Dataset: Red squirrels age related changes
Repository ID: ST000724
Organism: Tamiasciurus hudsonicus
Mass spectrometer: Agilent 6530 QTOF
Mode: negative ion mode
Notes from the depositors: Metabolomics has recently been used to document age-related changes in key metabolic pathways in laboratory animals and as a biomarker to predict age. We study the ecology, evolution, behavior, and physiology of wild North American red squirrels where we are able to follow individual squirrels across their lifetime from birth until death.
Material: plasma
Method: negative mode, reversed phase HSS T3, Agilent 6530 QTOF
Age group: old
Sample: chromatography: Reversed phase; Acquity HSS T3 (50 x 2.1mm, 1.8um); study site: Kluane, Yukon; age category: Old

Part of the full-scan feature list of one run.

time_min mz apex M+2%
25.44 793.595 5.9e3 47
25.45 636.557 6.5e3 12
25.45 480.276 2.2e3 -
25.46 792.560 3.4e3 -
25.46 626.528 2.0e3 40
25.47 948.596 2.1e3 -
25.48 838.595 3.9e3 -
25.48 870.586 1.8e3 -
25.49 651.476 1.1e4 42
25.50 914.569 2.6e3 -
25.51 612.557 3.5e3 14
25.51 942.556 3.0e3 -
25.51 818.534 3.0e3 -
25.51 134.891 2.6e3 -
25.51 102.933 1.7e3 -
25.52 992.581 3.0e3 -
25.52 926.594 2.7e3 -
25.54 868.608 7.6e3 26
25.54 602.529 2.2e3 44
25.54 864.598 2.2e3 -
25.54 936.589 2.0e3 32
25.55 874.578 3.8e3 -
25.55 796.563 2.6e3 43
25.57 776.559 5.0e3 19
25.57 814.598 2.1e3 -
25.57 838.614 1.9e3 -
25.58 173.926 8.0e3 -
25.58 173.957 4.6e3 -
25.59 742.531 8.8e3 20
25.59 846.629 5.9e3 -
25.59 836.613 2.8e3 -
25.59 794.537 2.5e3 -
25.59 980.580 2.0e3 48
25.60 912.594 6.2e3 27
25.60 834.581 4.4e3 -
25.60 415.225 1.7e3 -
25.61 902.568 2.2e3 53
25.61 930.548 1.7e3 -
25.62 597.305 2.8e3 -
25.63 153.868 2.4e3 -
25.63 102.943 2.0e3 -
25.63 341.201 1.9e3 -
25.64 121.905 2.3e3 -
25.64 155.865 1.8e3 -
25.64 165.895 2.9e3 -
25.65 362.946 3.1e3 -
25.66 908.600 4.8e3 22
25.67 614.529 4.8e3 41
25.69 624.557 6.7e3 11
25.69 968.581 3.5e3 37
25.69 829.645 5.0e3 -
25.69 892.565 1.7e3 -
25.70 820.558 2.6e3 -
25.70 962.568 1.7e3 -
25.71 661.504 3.5e3 -
25.74 990.751 3.4e3 27
25.74 919.557 2.7e3 -
25.74 494.289 1.7e3 -
25.74 129.936 9.0e3 -
25.74 509.289 3.2e3 9
25.74 147.927 2.3e3 -
25.75 159.948 1.9e3 -
25.76 918.553 4.2e3 -
25.76 882.621 3.9e3 -
25.78 796.550 3.4e3 20
25.79 890.566 3.0e3 -
25.79 884.602 2.9e3 -
25.83 923.647 4.4e3 20
25.83 845.631 3.9e3 43
25.84 805.640 2.7e3 -
25.84 830.597 2.2e3 -
25.84 806.627 1.7e3 -
25.89 102.953 2.0e3 -
25.90 340.203 5.4e3 -
25.92 395.389 8.6e3 5
25.92 568.344 3.5e3 12
25.92 102.933 2.4e3 -
25.92 870.627 1.7e3 -
25.93 807.615 2.0e3 47
25.94 817.643 9.0e3 16
25.94 885.619 2.8e3 -
25.94 115.920 1.8e3 -
25.95 627.477 6.1e3 40
25.95 637.503 1.8e3 -
25.98 944.572 2.0e3 -
25.98 918.575 1.7e3 -
25.99 926.611 8.1e3 -
25.99 362.946 2.4e3 -
25.99 994.598 3.1e3 -
26.00 848.597 5.4e3 45
26.00 102.944 2.0e3 -
26.01 916.584 3.1e3 -
26.01 207.836 1.9e3 -
26.01 984.570 1.7e3 51
26.02 995.601 1.7e3 -
26.04 882.624 6.1e3 -
26.04 205.840 2.2e3 -
26.05 690.581 2.2e3 46
26.07 843.654 3.1e3 20
26.07 786.555 2.0e3 26
26.10 850.613 1.9e3 -
26.11 660.570 3.3e3 45
26.11 164.920 1.7e3 -
26.12 756.547 4.7e3 22
26.12 860.637 3.2e3 -
26.12 914.606 2.7e3 -
26.12 828.657 2.7e3 -
26.12 670.600 1.9e3 -
26.12 847.625 1.8e3 -
26.13 818.630 3.0e3 58
26.18 842.628 1.8e3 -
26.19 753.602 1.8e3 -
26.20 754.584 2.2e3 -
26.21 102.933 2.9e3 -
26.22 663.521 7.7e3 14
26.24 101.024 2.5e3 -
26.25 792.611 1.8e3 -
26.27 846.624 3.9e3 -
26.27 843.657 3.3e3 -
26.27 844.658 3.0e3 -
26.28 728.558 2.3e3 19
26.29 884.617 1.9e3 -
26.29 847.629 2.5e3 -
26.31 173.926 5.0e3 -
26.32 173.958 2.8e3 -
26.35 755.617 1.8e3 -
26.35 200.859 1.8e3 -
26.39 230.872 1.7e3 -
26.41 289.918 1.7e3 -
26.42 102.942 2.7e3 -
26.46 173.957 3.3e3 -
26.46 886.607 2.3e3 -
26.48 818.628 6.0e3 20
26.48 889.617 3.9e3 48
26.49 917.606 4.1e3 28
26.49 957.607 2.2e3 -
26.49 821.631 9.1e3 43
26.49 961.626 1.7e3 -
26.50 173.930 6.5e3 -
26.50 730.576 5.1e3 15
26.50 967.634 4.5e3 27
26.52 159.947 1.8e3 -
26.57 654.560 2.0e3 42
26.57 883.535 1.9e3 -
26.58 102.944 2.6e3 -
26.58 207.923 2.2e3 -
26.61 834.626 4.6e3 16
26.61 173.958 2.9e3 -
26.62 917.629 2.0e3 -
26.62 734.558 1.7e3 -
26.63 925.664 9.5e3 19
26.63 847.647 7.1e3 48
26.63 173.926 6.2e3 -
26.63 630.561 4.2e3 43
26.64 993.653 4.0e3 20
26.64 743.583 4.0e3 -
26.64 726.536 3.5e3 24
26.64 943.625 3.1e3 33
26.64 640.589 2.2e3 -
26.64 915.635 3.4e3 -
26.64 983.624 1.9e3 65
26.65 733.554 3.2e3 -
26.70 102.933 3.0e3 -
26.71 674.586 1.1e4 45
26.71 684.615 5.6e3 14
26.73 102.954 2.6e3 -
26.74 768.562 1.9e3 -
26.75 859.536 1.9e3 -
26.78 629.492 5.5e3 35
26.80 555.443 2.2e3 -
26.83 860.638 4.4e3 -
26.84 738.535 4.1e3 21
26.84 652.590 1.7e3 -
26.84 642.560 3.7e3 46
26.85 928.624 1.8e3 -
26.85 321.210 1.6e3 -
26.90 700.601 5.3e3 40
26.90 710.631 2.6e3 15
26.90 753.524 2.2e3 -
26.90 159.947 1.6e3 -
26.91 796.577 1.1e4 25
26.91 173.957 2.5e3 -
26.94 173.929 4.8e3 -
26.97 289.919 1.8e3 -
26.99 102.941 3.2e3 -
27.05 102.942 2.8e3 -
27.05 833.673 2.1e3 -
27.07 230.872 1.8e3 -
27.09 665.536 4.0e3 -
27.09 138.895 1.7e3 -
27.10 733.551 2.1e3 -
27.10 743.583 2.1e3 -
27.15 173.929 5.7e3 -
27.17 903.633 3.0e3 42
27.17 931.621 2.1e3 29
27.18 913.663 6.6e3 22
27.18 835.647 5.1e3 50
27.18 164.923 1.9e3 -
27.19 981.650 3.2e3 22
27.19 971.625 1.8e3 -
27.26 102.934 3.1e3 -
27.26 102.953 2.5e3 -
27.27 729.384 5.5e3 -
27.30 730.388 2.1e3 -
27.32 910.654 1.9e3 -
27.33 731.538 1.9e3 -
27.33 230.872 1.8e3 -
27.35 423.422 1.7e3 -
27.37 173.927 4.3e3 -
27.39 814.588 2.7e3 28
27.45 600.324 4.5e3 -
27.45 887.620 2.1e3 -
27.45 886.655 3.5e3 -
27.45 846.663 2.7e3 51
27.45 856.688 2.0e3 26
27.46 942.637 2.5e3 48
27.47 688.603 8.5e3 40
27.47 698.631 4.0e3 15
27.54 102.943 2.6e3 -
27.55 164.924 2.2e3 -
27.55 887.567 2.2e3 -
27.58 666.605 1.0e4 -
27.60 750.556 1.9e3 -
27.66 810.590 1.8e3 -
27.69 173.926 4.0e3 -
27.69 205.840 2.4e3 -
27.69 200.859 2.0e3 -
27.74 230.871 1.9e3 -
27.79 692.620 3.9e3 -
27.80 682.593 9.4e3 39
27.80 541.271 1.8e3 -
27.84 200.859 2.1e3 -
27.85 475.289 6.4e3 -
27.88 102.943 2.9e3 -
27.93 541.270 1.8e3 -
27.95 646.237 1.8e3 -
27.96 927.679 7.9e3 21
27.96 917.650 3.1e3 -
27.97 849.662 5.4e3 51
27.97 995.666 3.7e3 -
27.98 945.641 2.4e3 34
27.99 985.637 2.2e3 -
27.99 918.653 1.8e3 -
28.00 102.933 2.6e3 -
28.00 164.919 1.8e3 -
28.00 173.928 5.2e3 -
28.00 173.957 3.1e3 -
28.00 159.947 1.8e3 -
28.03 173.929 4.8e3 -
28.10 102.953 2.4e3 -
28.10 164.923 1.8e3 -
28.10 508.305 2.0e3 -
28.11 173.957 2.4e3 -
28.15 778.565 2.0e3 22
28.18 102.942 3.2e3 -
28.20 754.565 5.5e3 -
28.21 658.592 3.6e3 39
28.25 230.872 1.8e3 -
28.30 164.924 2.2e3 -
28.35 712.647 3.2e3 -
28.35 702.617 7.8e3 43
28.35 102.933 2.8e3 -
28.37 102.954 2.2e3 -
28.43 102.944 2.9e3 -
28.44 657.524 2.3e3 -
28.49 680.620 7.8e3 -
28.67 230.872 1.8e3 -
28.68 102.933 3.1e3 -
28.68 102.953 2.8e3 -
28.77 102.943 3.2e3 -
28.89 173.928 4.3e3 -
28.90 164.923 2.1e3 -
28.98 102.934 3.0e3 -
29.00 164.919 1.7e3 -
29.13 101.024 2.8e3 -
29.13 102.953 2.4e3 -
29.16 102.934 3.1e3 -
29.22 135.897 1.6e3 -
29.23 768.581 2.9e3 -
29.24 672.606 1.8e3 -
29.31 102.943 3.1e3 -
29.34 173.929 4.3e3 -
29.56 695.639 6.4e3 -
29.57 778.586 1.8e3 -
29.60 696.643 2.1e3 -
29.85 164.925 2.1e3 -
29.86 102.933 2.6e3 -
29.88 102.954 2.6e3 -
29.96 132.869 1.7e3 -
